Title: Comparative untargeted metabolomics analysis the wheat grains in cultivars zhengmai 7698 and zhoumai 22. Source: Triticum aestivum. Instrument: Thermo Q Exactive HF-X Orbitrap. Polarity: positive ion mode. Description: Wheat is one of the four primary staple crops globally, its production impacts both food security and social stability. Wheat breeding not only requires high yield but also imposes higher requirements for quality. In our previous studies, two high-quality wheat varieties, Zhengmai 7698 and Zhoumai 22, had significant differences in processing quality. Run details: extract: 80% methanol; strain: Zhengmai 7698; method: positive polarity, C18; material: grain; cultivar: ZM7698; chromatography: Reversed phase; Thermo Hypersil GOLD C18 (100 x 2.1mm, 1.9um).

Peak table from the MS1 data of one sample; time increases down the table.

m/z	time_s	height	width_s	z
671.200	85	4.1e6	7	-
171.076	85	4.1e6	6	-
179.070	85	4.0e6	8	-
150.078	85	3.8e6	4	-
245.060	85	3.8e6	7	-
206.103	85	3.6e6	8	-
126.092	85	3.6e6	3	-
207.065	85	2.4e7	6	1
113.035	85	2.4e7	6	-
812.259	85	1.5e7	5	1
171.065	85	1.4e7	5	-
139.039	85	1.1e7	8	-
170.081	85	9.6e6	6	-
173.140	85	8.7e6	5	-
153.055	85	7.3e6	209	-
142.086	85	6.9e6	8	-
504.192	85	6.2e6	6	-
189.055	85	6.0e6	7	-
142.032	85	4.9e6	5	-
290.080	85	4.5e6	6	-
128.082	85	3.4e6	5	-
294.118	85	3.4e6	5	-
344.091	85	3.4e6	5	-
284.099	86	8.1e6	4	-
343.124	86	7.8e6	8	-
125.024	86	7.6e6	34	-
113.024	86	5.0e6	196	-
245.077	86	4.6e6	6	-
194.118	86	4.5e6	5	-
442.192	86	6.1e6	3	-
188.092	86	6.1e6	7	-
290.135	86	6.0e6	5	-
674.250	86	4.8e6	6	-
707.221	86	4.4e6	10	-
218.103	86	3.7e6	6	-
649.194	87	1.7e7	9	1
251.070	87	1.3e7	5	1
684.256	87	8.4e6	15	-
784.308	87	5.5e6	5	1
744.292	87	5.3e6	5	-
1036.305	87	5.3e6	9	2
137.046	87	5.2e6	6	-
605.678	87	4.7e6	12	-
262.129	87	4.6e6	5	-
307.083	87	4.1e6	12	-
1026.371	87	4.0e6	11	-
280.139	87	3.7e6	5	-
277.212	88	2.1e7	4	1
118.096	88	9.8e6	3	-
851.264	88	7.2e6	12	-
1062.257	88	6.9e6	12	1
613.161	88	6.1e6	14	-
1031.328	88	4.8e6	12	1
866.262	88	4.2e6	12	-
777.237	88	3.9e6	10	-
784.220	88	1.1e7	12	1
374.108	88	8.1e6	7	-
146.118	88	7.7e6	12	-
118.111	88	7.5e6	4	-
900.204	89	7.0e6	12	-
129.018	89	4.2e6	8	-
322.107	89	3.8e6	8	-
738.151	89	4.4e6	13	-
139.003	89	3.6e6	7	-
784.722	90	6.9e6	10	1
874.252	90	3.6e6	9	2
776.234	90	1.3e7	11	2
695.208	90	1.1e7	10	-
533.155	90	6.8e6	9	2
857.261	90	4.6e6	13	1
1028.319	90	4.1e6	12	2
443.625	91	1.5e7	11	2
532.136	91	1.4e7	12	2
614.183	91	1.3e7	9	2
703.194	91	1.1e7	11	2
622.168	91	1.1e7	10	2
605.176	91	8.7e6	12	-
435.135	91	6.8e6	10	2
294.003	91	6.2e6	12	-
720.140	91	4.2e6	14	-
367.082	91	4.1e6	14	-
451.109	92	1.9e7	12	1
541.141	92	5.0e6	11	1
150.058	92	1.6e7	9	-
427.076	92	7.9e6	15	-
443.048	92	6.1e6	23	1
362.097	93	2.2e7	12	2
558.088	93	1.8e7	24	-
695.710	93	6.2e6	11	2
337.022	93	4.7e6	18	-
516.161	93	4.2e6	12	-
739.157	93	3.7e6	11	1
524.197	93	1.9e7	7	1
370.083	93	1.0e7	12	1
451.611	93	7.2e6	11	-
533.136	93	6.1e6	12	2
901.209	93	4.4e6	11	-
186.969	93	4.0e6	15	-
686.250	94	2.1e7	6	1
119.049	94	1.0e7	8	-
